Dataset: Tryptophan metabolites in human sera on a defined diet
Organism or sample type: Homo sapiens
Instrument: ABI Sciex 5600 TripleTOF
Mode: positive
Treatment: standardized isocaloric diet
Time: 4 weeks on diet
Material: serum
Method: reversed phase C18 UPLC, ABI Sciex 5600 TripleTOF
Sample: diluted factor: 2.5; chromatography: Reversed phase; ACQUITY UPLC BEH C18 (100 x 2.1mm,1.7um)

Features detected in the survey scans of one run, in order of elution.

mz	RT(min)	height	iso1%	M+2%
369.393	0.12	2.4e2	-	-
230.127	0.16	5.2e1	-	-
177.000	0.31	7.4e1	-	-
146.947	0.31	7.2e1	-	-
212.905	0.31	4.2e1	-	-
335.165	0.35	3.9e2	-	-
101.973	0.35	3.7e2	-	-
173.099	0.35	3.3e2	-	-
115.974	0.35	3.3e2	-	-
303.919	0.35	3.2e2	-	-
367.344	0.35	3.0e2	-	-
141.003	0.35	2.9e2	-	-
358.241	0.35	2.5e2	-	-
369.358	0.35	2.3e2	-	-
157.114	0.35	2.1e2	-	-
128.077	0.35	2.1e2	-	-
182.081	0.35	1.8e2	-	-
220.203	0.35	1.8e2	-	-
85.949	0.35	1.8e2	-	-
197.927	0.35	1.5e2	-	-
172.996	0.35	1.4e2	-	-
151.127	0.35	1.3e2	-	-
137.078	0.35	1.2e2	-	-
217.027	0.35	1.2e2	-	-
245.882	0.35	1.2e2	-	-
188.077	0.35	9.8e1	-	-
105.964	0.35	7.3e1	-	-
160.077	0.35	6.0e1	-	-
146.096	0.35	4.3e1	-	-
55.011	0.39	1.8e2	-	-
257.279	0.39	5.3e1	-	-
79.004	0.39	4.7e1	-	-
174.130	0.39	4.5e1	-	-
68.998	0.39	4.2e1	-	-
107.094	0.42	5.5e1	-	-
159.128	0.42	4.5e1	-	-
179.002	0.46	5.8e1	-	-
90.514	0.46	4.3e1	-	-
70.070	0.46	3.5e1	-	-
143.948	0.50	5.2e1	-	-
